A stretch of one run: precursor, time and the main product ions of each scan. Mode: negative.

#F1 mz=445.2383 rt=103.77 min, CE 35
ProductMz: 289.271; 292.172; 293.223; 337.261; 372.726; 380.956; 400.445; 407.324; 408.433; 409.358; 413.457; 426.298; 427.369; 429.194
norm. int.: 6; 11; 5; 10; 7; 73; 100; 27; 21; 32; 7; 7; 12; 10

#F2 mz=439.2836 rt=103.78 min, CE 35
ProductMz: 337.653; 338.356; 359.305; 377.461; 379.228; 387.200; 392.738; 393.653; 395.289; 403.347; 411.281; 420.314; 421.437; 423.271
norm. int.: 12; 18; 12; 17; 11; 12; 27; 12; 43; 18; 13; 17; 100; 12

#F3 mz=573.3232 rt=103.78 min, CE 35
ProductMz: 519.447; 529.104; 554.547; 555.510
norm. int.: 100; 1; 1; 3

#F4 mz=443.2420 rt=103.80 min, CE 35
ProductMz: 182.990; 274.980; 291.169; 305.247; 339.347; 371.390; 394.875; 398.166; 399.434; 400.202; 407.315; 415.060; 424.297; 425.442
norm. int.: 3; 3; 9; 3; 3; 4; 3; 7; 100; 4; 69; 6; 13; 17

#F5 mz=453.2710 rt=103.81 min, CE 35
ProductMz: 407.357; 435.097
norm. int.: 100; 4

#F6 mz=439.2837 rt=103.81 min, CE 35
ProductMz: 127.123; 158.142; 269.306; 305.357; 345.334; 366.941; 371.258; 381.370; 393.659; 395.306; 403.361; 420.477; 421.339; 421.956
norm. int.: 11; 14; 22; 14; 13; 26; 45; 80; 25; 35; 25; 62; 100; 16

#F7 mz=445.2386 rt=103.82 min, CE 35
ProductMz: 337.394; 353.390; 381.117; 387.767; 400.386; 401.424; 407.316; 408.432; 409.397; 412.767; 413.374; 417.352; 427.488; 440.418
norm. int.: 9; 10; 100; 9; 75; 23; 58; 25; 20; 12; 12; 18; 26; 10

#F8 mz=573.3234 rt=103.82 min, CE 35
ProductMz: 519.456; 537.322; 555.386
norm. int.: 100; 1; 1

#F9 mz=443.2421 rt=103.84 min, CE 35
ProductMz: 237.298; 239.142; 243.142; 337.140; 339.267; 347.246; 349.237; 357.392; 359.739; 400.471; 405.306; 407.383; 411.288; 425.488
norm. int.: 7; 10; 9; 8; 11; 9; 9; 9; 7; 8; 9; 100; 9; 7

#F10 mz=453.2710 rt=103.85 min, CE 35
ProductMz: 407.323; 435.043
norm. int.: 100; 5

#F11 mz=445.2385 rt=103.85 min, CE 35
ProductMz: 291.365; 355.354; 381.079; 390.478; 399.305; 400.429; 401.160; 407.367; 409.346; 413.196; 417.344; 427.227; 428.008; 439.287
norm. int.: 12; 8; 100; 9; 13; 44; 14; 26; 33; 37; 9; 42; 7; 17

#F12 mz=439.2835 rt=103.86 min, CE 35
ProductMz: 300.016; 341.267; 355.061; 357.434; 377.784; 381.348; 392.471; 394.680; 403.280; 405.488; 409.355; 411.405; 420.695; 421.508
norm. int.: 18; 19; 22; 15; 24; 93; 14; 21; 79; 16; 29; 100; 37; 86

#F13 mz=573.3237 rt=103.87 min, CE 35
ProductMz: 519.423; 555.533; 556.998
norm. int.: 100; 2; 1

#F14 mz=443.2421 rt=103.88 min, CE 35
ProductMz: 174.893; 259.128; 291.203; 292.908; 299.257; 353.283; 369.450; 381.403; 387.475; 397.117; 398.046; 407.442; 424.373; 425.360
norm. int.: 7; 8; 12; 8; 11; 9; 7; 15; 34; 8; 26; 100; 21; 44

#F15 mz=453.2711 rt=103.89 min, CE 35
ProductMz: 301.260; 407.315; 435.130
norm. int.: 1; 100; 5

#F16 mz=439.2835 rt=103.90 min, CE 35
ProductMz: 210.160; 308.170; 311.186; 313.080; 323.307; 349.208; 367.393; 379.437; 381.423; 393.659; 395.372; 403.105; 421.257; 422.015
norm. int.: 8; 13; 15; 11; 9; 17; 12; 19; 40; 10; 35; 29; 100; 9

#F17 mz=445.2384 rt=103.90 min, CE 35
ProductMz: 381.134; 383.423; 388.267; 389.285; 399.363; 400.492; 401.131; 407.226; 408.352; 409.341; 413.434; 417.241; 426.427; 427.402
norm. int.: 100; 19; 16; 19; 12; 35; 28; 29; 27; 16; 23; 10; 10; 23

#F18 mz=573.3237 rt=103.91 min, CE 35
ProductMz: 519.498; 529.211; 555.365
norm. int.: 100; 2; 2

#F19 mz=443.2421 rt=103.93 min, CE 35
ProductMz: 168.865; 291.288; 295.137; 303.339; 327.398; 337.374; 349.264; 387.329; 398.658; 399.461; 401.333; 407.366; 411.367; 424.460
norm. int.: 5; 11; 6; 8; 18; 11; 6; 34; 21; 100; 7; 99; 7; 17

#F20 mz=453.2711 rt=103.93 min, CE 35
ProductMz: 407.329; 434.993
norm. int.: 100; 4

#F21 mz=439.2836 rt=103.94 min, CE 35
ProductMz: 260.997; 287.334; 312.245; 331.068; 341.398; 371.395; 377.281; 381.407; 393.279; 394.883; 403.249; 410.392; 420.515; 437.156
norm. int.: 15; 23; 19; 11; 20; 10; 50; 100; 28; 60; 20; 16; 31; 36

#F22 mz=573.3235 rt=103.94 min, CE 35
ProductMz: 517.512; 519.506; 554.860; 555.662
norm. int.: 1; 100; 1; 2

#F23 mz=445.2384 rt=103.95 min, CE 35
ProductMz: 259.086; 365.251; 373.222; 381.016; 387.399; 388.309; 389.189; 400.483; 407.271; 409.402; 413.179; 426.132; 427.455; 429.355
norm. int.: 6; 6; 10; 100; 7; 6; 8; 13; 11; 12; 19; 14; 22; 7

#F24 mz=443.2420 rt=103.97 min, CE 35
ProductMz: 235.241; 244.740; 283.176; 291.311; 327.253; 335.064; 382.688; 387.240; 399.366; 400.481; 407.370; 415.457; 424.288; 425.356
norm. int.: 9; 13; 11; 21; 9; 10; 8; 42; 100; 17; 98; 25; 52; 49

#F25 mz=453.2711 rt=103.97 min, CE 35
ProductMz: 301.167; 407.322; 435.130
norm. int.: 1; 100; 5

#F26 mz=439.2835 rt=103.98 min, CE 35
ProductMz: 289.273; 293.360; 311.283; 338.343; 351.203; 365.342; 375.253; 393.433; 395.115; 395.730; 403.343; 411.369; 420.966; 424.262
norm. int.: 9; 17; 25; 30; 25; 17; 15; 35; 22; 29; 31; 17; 100; 16

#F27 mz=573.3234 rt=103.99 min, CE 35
ProductMz: 519.439; 529.168; 554.957; 555.678
norm. int.: 100; 1; 1; 2

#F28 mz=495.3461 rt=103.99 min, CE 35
ProductMz: 381.462; 421.179; 431.090; 433.520; 435.777; 437.411; 449.328; 450.783; 451.438; 459.770; 477.493; 478.383; 479.383; 480.278
norm. int.: 5; 3; 100; 47; 3; 4; 8; 6; 12; 3; 68; 11; 3; 3

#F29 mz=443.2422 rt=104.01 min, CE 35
ProductMz: 286.333; 293.033; 340.320; 353.309; 383.239; 387.456; 389.297; 399.488; 405.219; 407.413; 415.358; 424.124; 425.315; 437.402
norm. int.: 13; 13; 12; 35; 14; 18; 12; 92; 13; 100; 13; 12; 20; 12

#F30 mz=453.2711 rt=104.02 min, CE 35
ProductMz: 301.295; 407.333; 435.044
norm. int.: 1; 100; 4

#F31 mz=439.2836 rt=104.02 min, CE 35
ProductMz: 261.034; 326.226; 339.272; 368.129; 377.155; 377.832; 379.330; 381.429; 393.075; 394.451; 403.371; 409.251; 420.476; 422.393
norm. int.: 43; 28; 24; 21; 42; 59; 26; 100; 29; 49; 51; 45; 33; 26

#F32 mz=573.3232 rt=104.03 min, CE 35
ProductMz: 519.498; 529.166; 555.504
norm. int.: 100; 1; 4

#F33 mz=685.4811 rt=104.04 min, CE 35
ProductMz: 255.208; 261.198; 279.252; 423.262; 447.327; 485.154; 529.430; 629.445; 641.508; 667.770; 668.514; 669.699
norm. int.: 31; 1; 100; 13; 1; 1; 1; 2; 3; 1; 1; 1

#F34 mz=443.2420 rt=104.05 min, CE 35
ProductMz: 291.215; 293.009; 339.171; 353.302; 355.321; 367.397; 369.301; 387.397; 397.221; 399.462; 407.321; 415.453; 424.485; 425.332
norm. int.: 15; 15; 9; 25; 8; 11; 8; 25; 8; 60; 100; 18; 15; 33

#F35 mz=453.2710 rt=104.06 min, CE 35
ProductMz: 301.286; 407.320; 435.207
norm. int.: 1; 100; 4

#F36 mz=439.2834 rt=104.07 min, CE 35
ProductMz: 200.060; 310.363; 349.153; 365.157; 367.372; 368.201; 377.426; 379.654; 392.854; 393.468; 403.200; 420.713; 421.433; 423.973
norm. int.: 17; 18; 34; 23; 25; 25; 69; 17; 17; 19; 67; 47; 100; 17

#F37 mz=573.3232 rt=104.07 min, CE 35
ProductMz: 519.425; 529.334; 555.574
norm. int.: 100; 2; 2

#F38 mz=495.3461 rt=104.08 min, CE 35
ProductMz: 318.264; 375.463; 382.264; 431.131; 449.668; 451.304; 457.390; 459.393; 468.115; 476.324; 477.487; 478.478; 479.487; 480.376
norm. int.: 2; 2; 2; 100; 3; 14; 2; 9; 3; 3; 76; 9; 3; 4

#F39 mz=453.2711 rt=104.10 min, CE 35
ProductMz: 301.319; 407.309; 435.038
norm. int.: 1; 100; 4

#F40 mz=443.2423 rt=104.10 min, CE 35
ProductMz: 291.300; 292.935; 310.920; 341.292; 353.231; 375.112; 387.409; 398.440; 399.394; 407.331; 415.282; 424.753; 425.432; 427.863
norm. int.: 8; 14; 8; 10; 16; 12; 29; 8; 61; 100; 24; 31; 27; 10

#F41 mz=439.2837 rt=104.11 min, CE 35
ProductMz: 211.213; 262.202; 321.242; 349.094; 351.360; 375.464; 377.352; 379.315; 381.153; 392.398; 394.999; 403.428; 421.418; 435.269
norm. int.: 10; 10; 15; 27; 21; 14; 22; 29; 97; 8; 52; 15; 100; 11

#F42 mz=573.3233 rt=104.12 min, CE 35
ProductMz: 519.449; 555.411
norm. int.: 100; 5

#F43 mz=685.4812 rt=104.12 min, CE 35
ProductMz: 255.301; 261.305; 279.296; 405.383; 423.382; 429.239; 617.385; 625.297; 639.002; 641.595; 667.591; 683.854
norm. int.: 30; 1; 100; 2; 12; 1; 1; 1; 3; 1; 2; 1

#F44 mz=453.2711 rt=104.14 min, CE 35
ProductMz: 301.309; 407.328; 435.047
norm. int.: 1; 100; 4

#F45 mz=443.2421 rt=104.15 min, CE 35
ProductMz: 283.280; 284.183; 295.212; 320.793; 357.955; 359.444; 380.398; 381.391; 387.328; 388.952; 407.286; 415.457; 424.499; 425.388
norm. int.: 14; 13; 20; 14; 12; 16; 13; 15; 34; 21; 100; 29; 51; 35

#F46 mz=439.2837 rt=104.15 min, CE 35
ProductMz: 309.274; 312.356; 355.318; 365.904; 375.431; 377.249; 379.337; 381.420; 393.361; 394.817; 403.349; 411.792; 420.213; 421.415
norm. int.: 26; 11; 29; 14; 12; 18; 16; 60; 38; 27; 26; 11; 19; 100

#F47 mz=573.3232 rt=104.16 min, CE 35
ProductMz: 519.515; 529.015; 555.409
norm. int.: 100; 1; 2

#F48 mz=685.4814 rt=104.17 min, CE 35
ProductMz: 279.317; 423.363; 455.518; 501.528; 533.102; 599.952; 604.984; 617.802; 639.167; 649.222; 666.511; 667.604; 668.791
norm. int.: 100; 11; 1; 1; 1; 2; 1; 1; 1; 2; 1; 3; 2

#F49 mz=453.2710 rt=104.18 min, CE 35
ProductMz: 301.279; 407.338; 435.028
norm. int.: 2; 100; 5

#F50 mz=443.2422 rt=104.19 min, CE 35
ProductMz: 216.838; 259.262; 297.040; 353.338; 355.405; 374.705; 380.851; 387.412; 389.414; 399.193; 400.319; 407.463; 425.088; 425.691
norm. int.: 19; 16; 21; 31; 12; 22; 12; 33; 12; 100; 17; 100; 54; 40

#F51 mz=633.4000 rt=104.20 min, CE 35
ProductMz: 225.047; 361.093; 407.331; 473.505; 505.361; 517.508; 561.320; 572.891; 579.503; 587.585; 588.774; 589.544; 597.306; 615.500
norm. int.: 12; 2; 2; 2; 2; 4; 1; 2; 4; 5; 6; 4; 100; 11

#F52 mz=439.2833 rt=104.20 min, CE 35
ProductMz: 269.039; 279.163; 282.042; 310.349; 376.429; 381.338; 385.248; 393.395; 395.457; 403.405; 410.224; 411.412; 418.509; 421.446
norm. int.: 5; 6; 9; 17; 6; 49; 5; 55; 29; 15; 7; 5; 5; 100

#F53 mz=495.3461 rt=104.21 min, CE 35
ProductMz: 182.958; 242.108; 253.174; 263.317; 371.206; 395.483; 431.119; 433.484; 451.478; 459.418; 477.529; 479.319; 480.480; 495.340
norm. int.: 3; 3; 3; 3; 3; 7; 100; 33; 11; 5; 56; 11; 5; 4

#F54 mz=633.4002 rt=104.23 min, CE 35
ProductMz: 224.962; 302.226; 433.244; 461.416; 549.177; 576.531; 579.328; 586.918; 587.714; 588.887; 589.663; 594.274; 597.417; 602.311
norm. int.: 21; 2; 2; 2; 4; 2; 5; 2; 2; 3; 5; 2; 100; 2

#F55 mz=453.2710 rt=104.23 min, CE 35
ProductMz: 301.303; 407.315; 435.144
norm. int.: 2; 100; 4

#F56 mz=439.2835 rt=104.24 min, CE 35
ProductMz: 185.072; 251.232; 270.208; 296.971; 323.246; 351.385; 355.321; 381.391; 393.342; 394.796; 395.412; 396.414; 403.402; 421.305
norm. int.: 11; 11; 8; 17; 6; 6; 7; 32; 73; 20; 24; 7; 37; 100

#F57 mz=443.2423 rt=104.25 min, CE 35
ProductMz: 285.340; 290.924; 297.008; 339.373; 353.370; 359.202; 371.383; 386.899; 397.406; 398.414; 399.456; 407.386; 424.710; 425.520
norm. int.: 15; 12; 13; 23; 14; 19; 14; 12; 30; 41; 77; 100; 38; 62

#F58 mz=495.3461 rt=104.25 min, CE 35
ProductMz: 221.228; 241.054; 242.934; 326.934; 411.070; 431.114; 433.498; 437.473; 449.516; 451.390; 459.326; 477.541; 478.700; 479.865
norm. int.: 6; 6; 6; 3; 4; 100; 46; 12; 7; 7; 3; 77; 12; 15

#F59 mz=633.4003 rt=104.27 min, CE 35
ProductMz: 179.073; 224.894; 407.274; 449.774; 491.373; 579.402; 587.238; 589.504; 591.786; 597.309; 601.007; 614.452; 615.453; 616.430
norm. int.: 4; 5; 4; 4; 4; 7; 4; 9; 4; 100; 6; 8; 20; 3

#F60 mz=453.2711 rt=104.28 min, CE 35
ProductMz: 301.289; 407.364; 435.066
norm. int.: 2; 100; 4

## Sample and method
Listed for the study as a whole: Petroselinum crispum, blank sample
Acquired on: LTQ-FT (Thermo Fisher Scientific)
Run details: organism: Petroselinum crispum; tissue: root; treatment: cultivation shelf grown; cultivar: Paramount
Data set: LC-MS analysis of parsley
